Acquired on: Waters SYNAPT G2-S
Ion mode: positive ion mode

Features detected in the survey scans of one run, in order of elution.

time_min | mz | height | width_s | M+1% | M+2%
0.71 | 251.103 | 7.5e2 | 7 | - | -
0.71 | 318.166 | 5.4e2 | 7 | - | -
0.71 | 141.103 | 5.3e2 | 6 | - | -
0.73 | 138.055 | 5.7e3 | 4 | - | -
0.73 | 207.113 | 5.0e3 | 3 | - | -
0.73 | 364.063 | 4.8e3 | 3 | - | -
0.73 | 424.181 | 4.4e3 | 3 | - | -
0.73 | 152.056 | 2.7e3 | 4 | - | -
0.73 | 140.107 | 2.6e3 | 4 | - | -
0.73 | 200.092 | 2.6e3 | 4 | - | -
0.73 | 442.191 | 2.4e3 | 5 | - | -
0.73 | 272.113 | 2.1e3 | 7 | - | -
0.73 | 186.113 | 1.9e3 | 5 | - | -
0.73 | 258.097 | 1.8e3 | 6 | - | -
0.73 | 319.160 | 1.8e3 | 3 | - | -
0.73 | 226.070 | 1.7e3 | 7 | - | -
0.73 | 112.087 | 1.5e3 | 7 | - | -
0.73 | 276.108 | 1.5e3 | 8 | - | -
0.73 | 127.087 | 1.4e3 | 12 | - | -
0.73 | 365.142 | 1.4e3 | 3 | - | -
0.73 | 393.099 | 1.3e3 | 5 | - | -
0.73 | 476.176 | 1.2e3 | 4 | - | -
0.73 | 234.134 | 1.1e3 | 8 | - | -
0.73 | 241.031 | 1.1e3 | 16 | - | -
0.73 | 241.082 | 1.1e3 | 6 | - | -
0.73 | 274.092 | 9.8e2 | 8 | - | -
0.73 | 226.119 | 9.7e2 | 9 | - | -
0.73 | 413.106 | 9.6e2 | 11 | - | -
0.73 | 203.103 | 7.1e2 | 10 | - | -
0.73 | 359.191 | 6.9e2 | 11 | - | -
0.73 | 315.156 | 6.8e2 | 7 | - | -
0.73 | 192.067 | 5.2e2 | 9 | - | -
0.73 | 233.059 | 4.4e2 | 8 | - | -
0.75 | 328.139 | 7.8e3 | 4 | - | -
0.75 | 290.124 | 7.3e3 | 6 | 13 | -
0.75 | 144.066 | 5.1e3 | 4 | - | -
0.75 | 122.024 | 3.9e3 | 12 | - | -
0.75 | 112.040 | 3.5e3 | 6 | - | -
0.75 | 188.092 | 2.9e3 | 5 | - | -
0.75 | 208.064 | 2.8e3 | 6 | - | -
0.75 | 146.081 | 2.6e3 | 4 | - | -
0.75 | 215.139 | 2.4e3 | 6 | - | -
0.75 | 102.055 | 1.9e3 | 12 | - | -
0.75 | 196.072 | 1.8e3 | 5 | - | -
0.75 | 186.076 | 1.6e3 | 7 | - | -
0.75 | 353.084 | 1.3e3 | 6 | - | -
0.75 | 288.108 | 1.1e3 | 7 | - | -
0.75 | 314.108 | 8.2e2 | 9 | - | -
0.75 | 182.094 | 8.1e2 | 4 | - | -
0.75 | 274.128 | 7.0e2 | 14 | - | -
0.76 | 169.061 | 7.1e3 | 4 | - | -
0.76 | 345.092 | 5.3e3 | 4 | - | -
0.76 | 224.091 | 4.0e3 | 7 | - | -
0.76 | 162.058 | 3.9e3 | 4 | - | -
0.76 | 122.061 | 3.6e3 | 5 | - | -
0.76 | 124.076 | 3.2e3 | 4 | - | -
0.76 | 241.130 | 3.0e3 | 10 | - | -
0.76 | 179.118 | 2.8e3 | 7 | - | -
0.76 | 264.054 | 2.7e3 | 6 | - | -
0.76 | 314.035 | 2.0e3 | 5 | - | -
0.76 | 533.220 | 1.8e3 | 10 | - | -
0.76 | 246.109 | 1.8e3 | 6 | - | -
0.76 | 238.072 | 1.6e3 | 13 | - | -
0.76 | 200.038 | 1.6e3 | 3 | - | -
0.76 | 225.089 | 1.4e3 | 7 | - | -
0.76 | 152.035 | 1.3e3 | 4 | - | -
0.76 | 197.005 | 9.9e2 | 8 | - | -
0.76 | 187.071 | 9.0e2 | 6 | - | -
0.76 | 134.060 | 6.6e2 | 12 | - | -
0.76 | 314.145 | 5.5e2 | 7 | - | -
0.78 | 212.053 | 6.2e3 | 6 | - | -
0.78 | 230.113 | 5.7e3 | 9 | - | -
0.78 | 210.113 | 4.0e3 | 4 | - | -
0.78 | 127.061 | 3.0e3 | 4 | - | -
0.78 | 148.061 | 1.6e3 | 8 | - | -
0.78 | 162.076 | 1.0e3 | 5 | - | -
0.78 | 244.129 | 8.7e2 | 8 | - | -
0.78 | 372.127 | 5.7e2 | 6 | - | -
0.78 | 206.050 | 4.0e2 | 4 | - | -
0.80 | 311.038 | 5.7e3 | 6 | - | -
0.80 | 327.011 | 5.1e3 | 3 | - | -
0.80 | 126.055 | 5.1e3 | 13 | - | -
0.80 | 113.071 | 4.2e3 | 4 | - | -
0.80 | 312.111 | 4.0e3 | 5 | - | -
0.80 | 218.114 | 3.2e3 | 5 | - | -
0.80 | 115.087 | 3.0e3 | 5 | - | -
0.80 | 240.096 | 3.0e3 | 7 | - | -
0.80 | 316.103 | 2.8e3 | 5 | - | -
0.80 | 274.103 | 2.7e3 | 6 | - | -
0.80 | 172.061 | 2.0e3 | 10 | - | -
0.80 | 182.048 | 1.8e3 | 5 | - | -
0.80 | 220.129 | 1.7e3 | 5 | - | -
0.80 | 194.092 | 1.3e3 | 4 | - | -
0.80 | 183.077 | 1.2e3 | 8 | - | -
0.80 | 135.006 | 1.2e3 | 4 | - | -
0.80 | 246.042 | 7.8e2 | 8 | - | -
0.80 | 147.077 | 7.6e2 | 11 | - | -
0.80 | 399.126 | 6.6e2 | 5 | - | -
0.80 | 111.044 | 5.6e2 | 12 | - | -
0.80 | 298.052 | 5.3e2 | 20 | - | -
0.80 | 223.071 | 5.2e2 | 7 | - | -
0.81 | 227.092 | 4.0e3 | 5 | - | -
0.81 | 158.129 | 4.0e3 | 6 | - | -
0.81 | 165.065 | 3.9e3 | 8 | - | -
0.81 | 459.089 | 3.5e3 | 6 | - | -
0.81 | 443.116 | 3.4e3 | 5 | - | -
0.81 | 240.134 | 2.5e3 | 4 | - | -
0.81 | 227.103 | 2.4e3 | 12 | - | -
0.81 | 262.093 | 2.2e3 | 5 | - | -
0.81 | 180.088 | 1.8e3 | 6 | - | -
0.81 | 184.097 | 1.7e3 | 6 | - | -
0.81 | 273.182 | 1.6e3 | 5 | - | -
0.81 | 179.081 | 1.4e3 | 10 | - | -
0.81 | 209.081 | 1.4e3 | 5 | - | -
0.81 | 140.035 | 1.3e3 | 10 | - | -
0.81 | 135.031 | 1.3e3 | 7 | - | -
0.81 | 177.055 | 1.3e3 | 6 | - | -
0.81 | 181.097 | 9.8e2 | 11 | - | -
0.81 | 282.097 | 9.0e2 | 6 | - | -
0.81 | 203.049 | 8.2e2 | 8 | - | -
0.81 | 210.077 | 7.9e2 | 7 | - | -
0.81 | 136.039 | 7.9e2 | 5 | - | -
0.81 | 192.088 | 5.5e2 | 8 | - | -
0.81 | 218.139 | 5.3e2 | 11 | - | -
0.84 | 166.073 | 8.2e3 | 6 | - | -
0.84 | 304.151 | 7.5e3 | 7 | - | -
0.84 | 184.109 | 6.3e3 | 7 | - | -
0.84 | 261.094 | 4.9e3 | 4 | - | -
0.84 | 243.097 | 4.5e3 | 6 | - | -
0.84 | 186.022 | 2.7e3 | 5 | - | -
0.84 | 313.139 | 2.4e3 | 6 | - | -
0.84 | 273.145 | 2.3e3 | 5 | - | -
0.84 | 295.128 | 2.3e3 | 4 | - | -
0.84 | 275.160 | 2.1e3 | 7 | - | -
0.84 | 168.076 | 2.1e3 | 7 | - | -
0.84 | 253.082 | 2.1e3 | 7 | - | -
0.84 | 250.038 | 1.9e3 | 5 | - | -
0.84 | 166.050 | 1.7e3 | 8 | - | -
0.84 | 204.088 | 1.6e3 | 7 | - | -
0.84 | 111.008 | 1.5e3 | 4 | - | -
0.84 | 257.113 | 1.2e3 | 11 | - | -
0.84 | 199.022 | 1.1e3 | 7 | - | -
0.84 | 373.005 | 1.1e3 | 6 | - | -
0.84 | 159.029 | 9.6e2 | 10 | - | -
0.84 | 190.051 | 6.9e2 | 12 | - | -
0.84 | 303.069 | 6.0e2 | 5 | - | -
0.84 | 249.054 | 4.6e2 | 5 | - | -
0.84 | 164.037 | 4.1e2 | 13 | - | -
0.86 | 167.071 | 6.8e3 | 5 | - | -
0.86 | 314.123 | 6.3e3 | 7 | 35 | -
0.86 | 180.052 | 5.9e3 | 5 | - | -
0.86 | 256.082 | 5.4e3 | 5 | - | -
0.86 | 326.124 | 4.4e3 | 4 | - | -
0.86 | 184.060 | 3.8e3 | 6 | - | -
0.86 | 399.068 | 3.6e3 | 3 | - | -
0.86 | 217.118 | 3.3e3 | 6 | - | -
0.86 | 138.092 | 2.3e3 | 5 | - | -
0.86 | 245.150 | 2.2e3 | 5 | - | -
0.86 | 227.066 | 2.1e3 | 3 | - | -
0.86 | 617.243 | 2.0e3 | 5 | - | -
0.86 | 156.102 | 1.2e3 | 6 | - | -
0.86 | 220.062 | 1.2e3 | 10 | - | -
0.86 | 243.145 | 1.1e3 | 5 | - | -
0.86 | 180.113 | 1.1e3 | 4 | - | -
0.86 | 135.044 | 1.1e3 | 10 | - | -
0.86 | 149.061 | 1.1e3 | 6 | - | -
0.86 | 253.118 | 9.8e2 | 8 | - | -
0.86 | 275.124 | 7.6e2 | 8 | - | -
0.86 | 267.145 | 7.6e2 | 7 | - | -
0.86 | 264.090 | 5.8e2 | 9 | - | -
0.86 | 308.079 | 4.5e2 | 6 | - | -
0.88 | 123.044 | 8.7e3 | 4 | - | -
0.88 | 119.050 | 8.2e3 | 4 | - | -
0.88 | 147.045 | 6.7e3 | 6 | - | -
0.88 | 170.045 | 5.4e3 | 3 | - | -
0.88 | 124.040 | 4.8e3 | 4 | - | -
0.88 | 383.095 | 3.8e3 | 4 | - | -
0.88 | 164.057 | 3.3e3 | 5 | - | -
0.88 | 220.083 | 3.2e3 | 5 | - | -
0.88 | 233.113 | 3.2e3 | 4 | - | -
0.88 | 210.038 | 2.9e3 | 3 | - | -
0.88 | 378.139 | 2.2e3 | 4 | - | -
0.88 | 244.118 | 2.0e3 | 6 | - | -
0.88 | 100.076 | 1.6e3 | 8 | - | -
0.88 | 223.108 | 1.3e3 | 9 | - | -
0.88 | 194.066 | 1.1e3 | 3 | - | -
0.88 | 152.080 | 9.9e2 | 7 | - | -
0.88 | 326.092 | 9.6e2 | 9 | - | -
0.88 | 202.072 | 4.9e2 | 14 | - | -
0.88 | 374.144 | 4.1e2 | 6 | - | -
0.89 | 384.151 | 8.6e3 | 4 | 21 | -
0.89 | 215.103 | 8.3e3 | 4 | - | -
0.89 | 289.140 | 6.6e3 | 4 | - | -
0.89 | 264.054 | 5.0e3 | 4 | 13 | -
0.89 | 200.038 | 2.6e3 | 5 | - | -
0.89 | 343.162 | 2.3e3 | 4 | - | -
0.89 | 143.082 | 2.3e3 | 4 | - | -
0.89 | 347.156 | 2.3e3 | 3 | - | -
0.89 | 332.098 | 2.2e3 | 3 | - | -
0.89 | 218.048 | 2.2e3 | 4 | - | -
0.89 | 284.023 | 2.1e3 | 6 | - | -
0.89 | 197.092 | 1.8e3 | 4 | - | -
0.89 | 229.032 | 1.6e3 | 3 | - | -
0.89 | 156.981 | 1.5e3 | 4 | - | -
0.89 | 354.079 | 1.5e3 | 4 | - | -
0.89 | 226.108 | 1.3e3 | 3 | - | -
0.89 | 201.124 | 9.2e2 | 4 | - | -
0.89 | 366.142 | 7.9e2 | 4 | - | -
0.89 | 350.181 | 7.2e2 | 7 | - | -
0.89 | 319.151 | 7.1e2 | 4 | - | -
0.89 | 178.051 | 6.7e2 | 9 | - | -
0.89 | 292.102 | 4.8e2 | 14 | - | -
0.91 | 262.038 | 8.3e3 | 3 | - | -
0.91 | 160.076 | 7.4e3 | 4 | - | -
0.91 | 216.033 | 7.1e3 | 3 | - | -
0.91 | 177.102 | 6.3e3 | 4 | - | -
0.91 | 261.145 | 5.6e3 | 4 | 15 | -
0.91 | 398.068 | 3.1e3 | 4 | - | -
0.91 | 329.145 | 2.3e3 | 7 | - | -
0.91 | 227.139 | 2.0e3 | 5 | - | -
0.91 | 143.034 | 2.0e3 | 4 | - | -
0.91 | 223.020 | 2.0e3 | 4 | - | -
0.91 | 212.103 | 1.8e3 | 4 | - | -
0.91 | 195.026 | 1.6e3 | 4 | - | -
0.91 | 400.083 | 1.1e3 | 9 | - | -
0.91 | 139.087 | 9.4e2 | 8 | - | -
0.91 | 259.092 | 6.7e2 | 6 | - | -
0.91 | 224.104 | 6.4e2 | 10 | - | -
0.91 | 277.087 | 5.7e2 | 9 | - | -
0.91 | 359.155 | 5.0e2 | 11 | - | -
0.91 | 358.111 | 3.6e2 | 13 | - | -
0.93 | 187.108 | 6.7e3 | 4 | 9 | -
0.93 | 113.024 | 4.7e3 | 3 | - | -
0.93 | 169.097 | 4.4e3 | 5 | - | -
0.93 | 269.112 | 4.1e3 | 3 | - | -
0.93 | 191.037 | 3.6e3 | 4 | - | -
0.93 | 124.076 | 3.3e3 | 4 | - | -
0.93 | 158.082 | 2.7e3 | 5 | - | -
0.93 | 183.113 | 2.7e3 | 4 | - | -
0.93 | 119.016 | 2.5e3 | 4 | - | -
0.93 | 176.092 | 2.3e3 | 4 | - | -
0.93 | 180.102 | 2.3e3 | 13 | - | -
0.93 | 141.103 | 2.2e3 | 6 | - | -
0.93 | 211.108 | 2.0e3 | 7 | - | -
0.93 | 145.050 | 1.9e3 | 9 | - | -
0.93 | 285.084 | 1.4e3 | 3 | 30 | -
0.93 | 310.100 | 9.1e2 | 5 | - | -
0.93 | 370.149 | 8.0e2 | 4 | - | -
0.93 | 488.175 | 7.6e2 | 8 | - | -
0.93 | 506.186 | 6.9e2 | 6 | - | -
0.93 | 107.060 | 6.0e2 | 6 | - | -
0.93 | 244.129 | 5.3e2 | 4 | - | -
0.95 | 256.093 | 5.7e3 | 4 | - | -
0.95 | 286.140 | 3.4e3 | 4 | - | -
0.95 | 221.092 | 2.8e3 | 3 | - | -
0.95 | 259.075 | 2.7e3 | 6 | - | -
0.95 | 208.062 | 2.7e3 | 7 | - | -
0.95 | 163.062 | 2.5e3 | 3 | - | -
0.95 | 136.061 | 2.4e3 | 4 | - | -
0.95 | 288.119 | 1.6e3 | 6 | - | -
0.95 | 621.143 | 1.5e3 | 5 | - | -
0.95 | 242.065 | 1.4e3 | 6 | - | -
0.95 | 162.077 | 1.2e3 | 6 | - | -
0.95 | 228.085 | 1.1e3 | 11 | - | -
0.95 | 327.069 | 1.0e3 | 3 | - | -
0.95 | 605.166 | 9.6e2 | 5 | - | -
0.95 | 165.102 | 8.8e2 | 4 | - | -
0.95 | 371.058 | 7.0e2 | 17 | - | -
0.95 | 327.130 | 6.4e2 | 7 | - | -
0.95 | 319.099 | 4.6e2 | 10 | - | -
0.95 | 241.120 | 4.6e2 | 8 | - | -
0.95 | 214.127 | 3.6e2 | 6 | - | -
0.96 | 421.084 | 2.7e3 | 5 | - | -
0.96 | 370.172 | 2.3e3 | 4 | - | -
0.96 | 162.055 | 1.6e3 | 4 | - | -
0.96 | 483.084 | 1.5e3 | 4 | - | -
0.96 | 154.050 | 1.5e3 | 5 | - | -
0.96 | 225.086 | 1.4e3 | 12 | - | -
0.96 | 206.102 | 1.2e3 | 9 | - | -
0.96 | 515.208 | 1.0e3 | 5 | - | -
0.96 | 317.171 | 9.4e2 | 5 | - | -
0.96 | 196.097 | 9.1e2 | 8 | - | -
0.96 | 271.091 | 7.4e2 | 4 | - | -
0.96 | 207.112 | 7.4e2 | 6 | - | -
0.96 | 296.080 | 6.9e2 | 6 | - | -
0.96 | 242.114 | 6.0e2 | 6 | - | -
0.96 | 222.079 | 5.9e2 | 10 | - | -
0.96 | 148.076 | 5.5e2 | 11 | - | -
0.96 | 516.223 | 5.4e2 | 5 | - | -
0.96 | 291.154 | 5.3e2 | 11 | - | -
0.96 | 465.072 | 4.3e2 | 7 | - | -
0.98 | 112.051 | 6.7e3 | 3 | - | -
0.98 | 283.139 | 6.0e3 | 6 | - | -
0.98 | 128.071 | 4.6e3 | 5 | 9 | -
0.98 | 304.103 | 4.1e3 | 4 | - | -
0.98 | 226.119 | 2.1e3 | 4 | - | -
0.98 | 143.082 | 1.4e3 | 5 | - | -
0.98 | 178.099 | 1.2e3 | 3 | - | -
0.98 | 266.069 | 1.1e3 | 4 | - | -
0.98 | 224.055 | 9.4e2 | 3 | - | -
0.98 | 564.082 | 9.0e2 | 3 | - | -
0.98 | 174.887 | 5.4e2 | 15 | - | -
0.98 | 181.050 | 5.3e2 | 6 | - | -
0.98 | 256.079 | 4.1e2 | 8 | - | -
1.00 | 185.093 | 4.9e3 | 5 | - | -
1.00 | 303.992 | 3.3e3 | 3 | - | -
1.00 | 319.965 | 3.2e3 | 3 | - | -
1.00 | 167.081 | 2.5e3 | 4 | - | -
1.00 | 149.071 | 2.4e3 | 6 | - | -
1.00 | 198.075 | 2.3e3 | 8 | - | -
1.00 | 341.948 | 2.3e3 | 3 | - | -
1.00 | 194.081 | 2.1e3 | 3 | - | -
1.00 | 166.072 | 1.2e3 | 4 | - | -
1.00 | 202.053 | 1.2e3 | 3 | - | -
1.00 | 548.108 | 1.1e3 | 4 | - | -
1.00 | 270.096 | 1.1e3 | 7 | - | -
1.00 | 171.066 | 6.5e2 | 4 | - | -
1.00 | 389.166 | 5.9e2 | 10 | - | -
1.00 | 243.044 | 5.5e2 | 10 | - | -
1.00 | 180.086 | 4.7e2 | 6 | - | -
1.01 | 215.139 | 2.8e3 | 4 | - | -
1.01 | 104.071 | 2.5e3 | 3 | - | -
1.01 | 244.155 | 2.5e3 | 3 | - | -
1.01 | 210.076 | 2.0e3 | 5 | - | -
1.01 | 121.065 | 1.3e3 | 4 | - | -
1.01 | 321.081 | 8.8e2 | 11 | - | -
1.01 | 230.103 | 7.9e2 | 6 | - | -
1.01 | 142.098 | 5.1e2 | 4 | - | -
1.03 | 130.087 | 7.3e3 | 4 | - | -
1.03 | 172.097 | 6.3e3 | 4 | - | -
1.03 | 126.092 | 4.2e3 | 4 | - | -
1.03 | 225.124 | 4.0e3 | 4 | - | -
1.03 | 154.087 | 2.8e3 | 5 | - | -
1.03 | 289.117 | 1.9e3 | 5 | - | -
1.03 | 270.108 | 1.7e3 | 3 | - | -
1.03 | 137.059 | 1.4e3 | 5 | - | -
1.03 | 359.038 | 1.2e3 | 4 | - | -
1.03 | 240.088 | 1.1e3 | 5 | - | -
1.03 | 119.036 | 9.5e2 | 7 | - | -
1.03 | 128.107 | 5.5e2 | 5 | - | -
1.03 | 158.913 | 5.5e2 | 23 | - | -
1.03 | 213.086 | 3.6e2 | 6 | - | -
1.05 | 146.061 | 3.8e3 | 4 | - | -
1.05 | 151.061 | 3.3e3 | 3 | - | -
1.05 | 237.087 | 3.2e3 | 6 | - | -
1.05 | 311.125 | 2.2e3 | 7 | - | -
1.05 | 185.042 | 2.2e3 | 4 | - | -
1.05 | 170.093 | 1.8e3 | 6 | - | -
1.05 | 340.063 | 1.7e3 | 3 | - | -
1.05 | 107.049 | 1.5e3 | 6 | - | -
1.05 | 348.052 | 1.1e3 | 5 | - | -
1.05 | 140.034 | 1.1e3 | 6 | - | -
1.05 | 297.107 | 1.0e3 | 5 | - | -
1.05 | 332.077 | 9.8e2 | 13 | - | -
1.05 | 314.066 | 7.6e2 | 12 | - | -
1.05 | 330.042 | 6.2e2 | 10 | - | -
1.05 | 298.975 | 5.7e2 | 6 | - | -
1.05 | 282.995 | 4.5e2 | 6 | - | -
1.05 | 488.198 | 4.2e2 | 8 | - | -
1.07 | 324.105 | 6.3e3 | 5 | - | -
1.07 | 150.055 | 6.0e3 | 5 | - | -
1.07 | 134.028 | 2.4e3 | 5 | - | -
1.07 | 287.074 | 2.0e3 | 7 | - | -
1.07 | 348.069 | 1.8e3 | 4 | - | -
1.07 | 267.095 | 1.2e3 | 8 | - | -
1.07 | 303.047 | 9.4e2 | 8 | - | -
1.07 | 492.255 | 6.5e2 | 4 | - | -
1.07 | 145.105 | 5.0e2 | 18 | - | -
1.07 | 192.067 | 3.9e2 | 18 | - | -
1.08 | 346.054 | 3.5e3 | 4 | - | -
1.08 | 186.076 | 3.3e3 | 6 | - | -
1.08 | 616.256 | 2.1e3 | 5 | 32 | -
1.08 | 144.066 | 1.8e3 | 7 | - | -
1.08 | 495.098 | 1.4e3 | 4 | - | -
1.08 | 267.098 | 6.2e2 | 9 | - | -
1.08 | 143.034 | 4.3e2 | 8 | - | -
1.08 | 227.052 | 4.0e2 | 9 | - | -
1.11 | 108.045 | 5.2e3 | 7 | - | -
1.11 | 110.060 | 3.8e3 | 6 | - | -
1.11 | 132.102 | 3.8e3 | 6 | - | -
1.11 | 168.065 | 3.5e3 | 6 | - | -
1.11 | 302.182 | 2.8e3 | 5 | - | -
1.11 | 422.195 | 2.4e3 | 5 | - | -
1.11 | 229.065 | 9.8e2 | 6 | - | -
1.11 | 110.035 | 8.8e2 | 7 | - | -
1.11 | 207.076 | 6.4e2 | 8 | - | -
1.11 | 249.135 | 6.3e2 | 5 | - | -
1.11 | 214.123 | 4.7e2 | 13 | - | -
1.13 | 195.077 | 5.6e3 | 3 | - | -
1.13 | 114.067 | 4.0e3 | 4 | - | -
1.13 | 127.039 | 3.7e3 | 7 | - | -
1.13 | 158.081 | 3.6e3 | 5 | - | -
1.13 | 343.161 | 3.3e3 | 5 | - | -
1.13 | 122.025 | 1.8e3 | 7 | - | -
1.13 | 261.098 | 1.6e3 | 3 | - | -
1.13 | 140.071 | 1.3e3 | 8 | - | -
1.13 | 135.056 | 1.2e3 | 6 | - | -
1.13 | 251.103 | 1.2e3 | 4 | - | -
1.13 | 250.074 | 1.1e3 | 6 | - | -
1.13 | 283.129 | 8.3e2 | 5 | - | -
